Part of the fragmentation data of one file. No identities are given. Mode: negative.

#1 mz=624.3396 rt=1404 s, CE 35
ProductMz:
187.007,420.906,448.275,448.306,449.309,488.892,549.304,556.080,556.807,556.890,557.086,562.338,564.328,578.142,579.151,579.248,596.155,606.326
Int.:
0.01,0.02,0.04,1.00,0.18,0.04,0.01,0.02,0.03,0.04,0.04,0.02,0.01,0.10,0.07,0.02,0.02,0.03

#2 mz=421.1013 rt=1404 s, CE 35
ProductMz:
341.136,342.140
Int.:
1.00,0.19

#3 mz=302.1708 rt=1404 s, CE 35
ProductMz:
106.990,112.995,124.018,166.939,173.133,187.150,208.851,222.111,223.081,223.117,228.124,234.933,235.041,236.187,238.202,248.118,249.123,256.847,258.852,302.170
Int.:
0.44,0.01,1.00,0.04,0.02,0.04,0.02,0.03,0.02,0.04,0.02,0.11,0.04,0.19,0.19,0.40,0.02,0.03,0.02,0.69

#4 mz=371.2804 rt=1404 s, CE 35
ProductMz:
145.065,243.221,244.224,302.929,309.274,310.277,311.199,328.096,353.267,354.271
Int.:
0.20,1.00,0.12,0.01,0.16,0.03,0.01,0.03,0.15,0.02

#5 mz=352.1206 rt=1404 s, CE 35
ProductMz:
272.090,272.993,273.117
Int.:
1.00,0.08,0.07

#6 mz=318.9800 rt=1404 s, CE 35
ProductMz:
118.992,124.008,126.905,136.895,164.928,168.989,174.956,182.900,187.008,188.011,189.003,217.088,221.843,223.840,238.837,239.094,239.166,251.823,260.875,272.870,274.789,274.825,275.107,275.134,275.899,292.036,298.978,300.806
Int.:
0.18,0.09,0.42,0.14,0.05,1.00,0.11,0.21,0.07,0.06,0.10,0.07,0.08,0.09,0.07,0.10,0.05,0.13,0.10,0.07,0.13,0.12,0.05,0.12,0.32,0.07,0.07,0.15

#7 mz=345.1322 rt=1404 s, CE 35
ProductMz:
194.082,197.115,277.144,278.147,300.875
Int.:
0.02,0.11,1.00,0.14,0.01

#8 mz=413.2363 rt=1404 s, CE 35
ProductMz:
152.997,162.035,187.021,289.241,315.223,333.236,339.151,345.185,345.235,353.119,356.892,368.218,368.893,368.939,369.008,369.099,369.204,370.011,370.100,370.208,385.165,386.169,386.245,387.248,394.229,395.187,396.218,413.234
Int.:
0.11,0.10,0.10,0.06,0.06,0.17,0.05,0.09,0.06,0.18,0.08,0.11,0.11,0.07,1.00,0.21,0.41,0.08,0.04,0.10,0.16,0.04,0.11,0.10,0.05,0.13,0.05,0.05

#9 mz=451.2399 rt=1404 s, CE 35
ProductMz:
196.053,241.128,243.143,255.254,305.096,307.111,314.881,344.089,351.193,353.210,367.190,369.163,371.089,371.181,371.221,372.085,372.178,372.250,383.186,384.190,389.340,393.202,393.260,407.059,408.056,414.225,415.228,432.284
Int.:
0.03,0.12,0.04,1.00,0.05,0.20,0.04,0.06,0.06,0.05,0.05,0.03,0.05,0.03,0.04,0.35,0.05,0.04,0.64,0.12,0.04,0.04,0.06,0.10,0.18,0.08,0.06,0.11

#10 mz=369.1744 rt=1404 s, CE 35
ProductMz:
126.904,164.926,166.123,168.989,201.993,218.986,231.069,232.915,242.012,242.943,286.145,288.123,288.161,289.108,289.127,289.163,290.176,300.902,302.143,311.168,312.127,312.171,350.205,351.163,352.166,353.142,357.067,369.174
Int.:
0.07,0.05,0.06,0.70,0.05,0.51,0.05,0.13,0.06,0.08,0.05,0.06,0.35,0.10,0.08,0.22,0.23,0.24,0.35,0.44,0.56,0.07,0.06,0.39,0.07,0.07,0.05,1.00

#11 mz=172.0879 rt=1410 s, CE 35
ProductMz:
128.896,131.087,156.023,156.990
Int.:
0.01,0.01,1.00,0.65

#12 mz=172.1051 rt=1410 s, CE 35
ProductMz:
111.127,130.993,131.091,155.977,157.022
Int.:
0.01,0.01,0.02,1.00,0.65

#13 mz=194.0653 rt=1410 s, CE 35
ProductMz:
136.970,150.001,150.921,151.049
Int.:
0.01,1.00,0.02,0.02

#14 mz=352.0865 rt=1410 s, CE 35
ProductMz:
272.087,273.051
Int.:
1.00,0.19

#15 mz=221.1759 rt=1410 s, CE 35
ProductMz:
177.109,177.930,203.163,204.135,205.143,206.151,221.176
Int.:
0.01,0.01,0.01,0.02,0.24,1.00,0.29

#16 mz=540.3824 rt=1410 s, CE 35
ProductMz:
460.351,472.162,472.878,480.355,481.359,511.285
Int.:
0.02,0.04,0.02,1.00,0.20,0.06

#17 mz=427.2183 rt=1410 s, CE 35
ProductMz:
200.136,229.074,290.898,297.179,298.182,317.240,318.243,329.241,345.238,346.236,348.249,358.892,359.044,359.903,360.047,365.211,367.191,367.244,368.195,369.207,370.210,381.208,382.955,383.223,384.253,400.287,406.997,409.332
Int.:
0.06,0.10,0.02,0.20,0.01,0.20,0.02,0.06,0.19,0.06,0.04,0.08,1.00,0.05,0.09,0.05,0.15,0.03,0.02,0.67,0.10,0.02,0.02,0.03,0.02,0.02,0.04,0.03

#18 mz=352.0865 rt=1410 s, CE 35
ProductMz:
272.082,273.033,273.040,273.061
Int.:
1.00,0.03,0.02,0.03

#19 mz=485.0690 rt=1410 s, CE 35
ProductMz:
272.129,309.006,327.016,367.028,387.034,388.035,416.798,416.819,416.892,439.153,446.171,458.807,469.037
Int.:
0.02,0.04,0.01,0.02,1.00,0.17,0.02,0.01,0.03,0.02,0.01,0.02,0.05

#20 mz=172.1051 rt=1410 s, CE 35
ProductMz:
155.952,156.997
Int.:
1.00,0.42

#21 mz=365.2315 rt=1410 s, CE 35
ProductMz:
174.956,188.986,223.131,229.017,286.145,296.888,297.243,297.900,298.247,319.225,320.229
Int.:
0.01,0.01,0.06,0.01,0.15,0.02,1.00,0.02,0.17,0.12,0.02

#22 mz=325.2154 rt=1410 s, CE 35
ProductMz:
170.020,183.029,184.037,197.046,198.054,239.097,245.105,261.247,325.215
Int.:
0.01,0.25,0.07,0.03,0.02,0.01,0.02,0.02,1.00

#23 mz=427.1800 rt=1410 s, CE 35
ProductMz:
156.885,200.118,229.054,279.127,290.142,297.153,317.212,321.031,327.196,329.212,345.206,346.203,348.052,348.218,358.860,359.011,359.872,360.014,365.179,367.158,367.212,368.162,369.174,370.177,371.136,383.189,406.961,409.297
Int.:
0.05,0.05,0.04,0.24,0.12,0.12,0.22,0.03,0.05,0.08,0.21,0.08,0.03,0.04,0.06,0.32,0.05,0.04,0.08,0.16,0.05,0.07,1.00,0.18,0.03,0.04,0.05,0.04

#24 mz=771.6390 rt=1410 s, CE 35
ProductMz:
279.232,281.248,449.314,682.553,700.564,753.380,754.386,771.638
Int.:
0.01,0.01,0.02,0.01,0.04,0.02,0.01,1.00

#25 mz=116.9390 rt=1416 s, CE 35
ProductMz:
71.056,72.083,73.036,74.031,98.033,98.875,99.017
Int.:
0.05,0.01,1.00,0.31,0.15,0.01,0.26

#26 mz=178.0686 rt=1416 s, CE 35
ProductMz:
134.118,134.973,135.107
Int.:
1.00,0.02,0.01

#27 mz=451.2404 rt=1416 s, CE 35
ProductMz:
229.073,243.144,255.255,305.096,307.112,314.882,351.193,352.197,353.211,370.234,371.145,371.240,372.086,372.149,372.177,372.249,383.186,384.190,389.340,393.228,393.260,406.066,407.353,408.057,414.225,415.228,416.225,432.285
Int.:
0.06,0.06,0.05,0.04,0.07,0.05,0.08,0.03,0.07,0.06,0.33,0.03,0.09,0.07,0.03,0.05,1.00,0.21,0.10,0.03,0.04,0.03,0.04,0.04,0.09,0.08,0.03,0.05

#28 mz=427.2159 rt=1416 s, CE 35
ProductMz:
200.134,229.072,261.207,290.897,297.177,298.180,317.238,318.241,327.222,329.239,345.235,346.231,348.247,358.891,359.041,359.901,360.045,365.209,367.189,367.242,368.192,369.205,370.208,382.235,384.250,399.150,406.995,409.306
Int.:
0.03,0.06,0.02,0.02,1.00,0.15,0.09,0.02,0.01,0.04,0.09,0.03,0.02,0.04,0.38,0.02,0.05,0.03,0.07,0.03,0.02,0.40,0.08,0.02,0.05,0.02,0.03,0.01

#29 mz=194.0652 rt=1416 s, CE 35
ProductMz:
150.024,151.009
Int.:
1.00,0.01

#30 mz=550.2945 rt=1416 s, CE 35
ProductMz:
229.071,374.232,414.922,430.332,431.336,435.288,453.270,454.274,482.836,482.918,482.985,491.250,493.266,506.297,532.280,533.284
Int.:
0.02,0.01,0.02,1.00,0.25,0.01,0.54,0.13,0.04,0.03,0.01,0.01,0.09,0.03,0.25,0.06

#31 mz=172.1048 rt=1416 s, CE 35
ProductMz:
155.954,156.988
Int.:
1.00,0.67

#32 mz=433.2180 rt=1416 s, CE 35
ProductMz:
174.956,257.012,257.048,257.080,265.157,296.889,304.914,319.055,353.088,364.780,364.819,364.874,364.941,365.067,365.142,365.231,365.890,366.102,366.235,369.093,374.069,386.857,387.035,387.831,388.872,389.150,390.145,415.323
Int.:
0.06,0.06,0.01,0.05,0.03,0.16,0.04,0.06,0.08,0.05,0.09,0.50,0.03,0.06,0.05,1.00,0.13,0.07,0.14,0.05,0.03,0.05,0.04,0.03,0.04,0.06,0.06,0.03

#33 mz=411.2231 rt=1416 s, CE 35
ProductMz:
229.074,331.185,342.902,342.924,347.163,352.118,353.121,354.133,367.192,368.196,368.222,386.248,392.272,393.228,393.269,393.337
Int.:
0.02,0.01,0.06,0.04,0.03,0.04,0.03,0.01,1.00,0.20,0.03,0.05,0.03,0.03,0.01,0.01

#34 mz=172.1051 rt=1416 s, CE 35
ProductMz:
127.030,155.970,157.018
Int.:
0.01,1.00,0.72

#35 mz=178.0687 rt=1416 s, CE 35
ProductMz:
133.942
Int.:
1.00

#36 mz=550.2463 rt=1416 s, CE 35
ProductMz:
374.201,430.296,431.299,453.231,454.234,475.214,483.088,493.224,506.253,532.234,533.237
Int.:
0.03,1.00,0.18,0.57,0.11,0.03,0.04,0.18,0.04,0.26,0.05

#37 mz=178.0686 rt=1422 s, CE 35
ProductMz:
133.995,135.057
Int.:
1.00,0.07

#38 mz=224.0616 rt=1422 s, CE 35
ProductMz:
96.960,98.956,179.107,179.144,181.123
Int.:
1.00,0.02,0.01,0.02,0.02

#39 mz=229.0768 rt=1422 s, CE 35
ProductMz:
79.929,149.012,150.011,150.019,165.091
Int.:
0.17,1.00,0.03,0.03,0.05

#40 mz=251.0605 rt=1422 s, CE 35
ProductMz:
79.963,80.971,96.967,111.053,136.905,141.067,143.119,149.109,156.025,169.080,170.083,171.096,172.099,181.066,181.102,182.074,182.915,187.092,189.144,193.104,207.120,207.157,209.100,223.084,223.152,224.139,233.138,236.105
Int.:
0.25,0.08,0.11,0.04,0.02,0.03,0.08,0.04,0.03,0.04,0.04,1.00,0.10,0.04,0.02,0.05,0.03,0.04,0.02,0.03,0.01,0.10,0.02,0.02,0.03,0.03,0.10,0.02

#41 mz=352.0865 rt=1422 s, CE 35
ProductMz:
271.199,272.120,273.109
Int.:
0.02,1.00,0.18

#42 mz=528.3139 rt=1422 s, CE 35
ProductMz:
448.292,449.219
Int.:
1.00,0.26

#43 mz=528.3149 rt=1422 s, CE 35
ProductMz:
448.286,449.194
Int.:
1.00,0.25

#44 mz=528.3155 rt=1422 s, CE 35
ProductMz:
448.246,449.224
Int.:
1.00,0.24

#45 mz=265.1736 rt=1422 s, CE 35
ProductMz:
96.969,145.075,196.888,219.866,221.139,221.176,265.173
Int.:
1.00,0.01,0.05,0.01,0.02,0.01,0.04

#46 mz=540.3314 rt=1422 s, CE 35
ProductMz:
322.886,324.882,336.855,364.180,364.216,365.183,404.841,404.921,471.763,471.916,472.115,472.767,472.830,472.909,473.113,480.309,481.312,494.739
Int.:
0.02,0.02,0.02,0.22,0.02,0.02,0.17,0.04,0.01,0.01,0.20,0.08,0.39,0.02,0.05,1.00,0.18,0.02

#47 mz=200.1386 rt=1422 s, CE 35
ProductMz:
66.041,81.053,93.055,107.071,111.031,118.077,119.073,121.041,131.074,133.090,135.105,137.110,139.126,147.107,155.122,156.072,158.134,159.108,170.088,172.104,172.902,173.125,174.128,183.120,184.106,185.114,186.117,200.138
Int.:
0.04,0.30,0.09,0.03,0.02,0.14,0.38,0.03,0.05,0.10,0.05,0.03,0.09,0.14,0.04,0.07,0.08,0.36,0.03,0.09,0.05,0.49,0.03,0.03,1.00,0.93,0.05,0.24

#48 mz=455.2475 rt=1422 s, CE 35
ProductMz:
187.006,245.048,279.124,304.913,318.874,319.889,325.184,326.187,359.044,364.871,366.931,370.177,375.180,375.290,376.212,386.172,386.782,386.860,386.896,386.950,387.184,397.205,408.783,412.016,412.246,419.171,430.257,437.181
Int.:
0.12,0.13,0.05,0.14,0.20,0.08,0.44,0.06,0.06,0.04,0.11,0.20,0.08,0.15,0.14,0.03,0.08,0.39,0.20,0.03,0.18,0.13,0.08,0.07,1.00,0.10,0.98,0.09

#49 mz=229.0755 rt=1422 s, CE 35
ProductMz:
79.964,80.972,149.111,150.070,150.114,165.107
Int.:
0.35,0.03,1.00,0.02,0.08,0.04

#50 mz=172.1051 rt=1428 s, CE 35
ProductMz:
131.012,131.071,156.031,156.993,157.987
Int.:
0.01,0.01,1.00,0.67,0.01

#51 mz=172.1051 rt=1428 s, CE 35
ProductMz:
131.003,155.962,156.992
Int.:
0.01,1.00,0.70
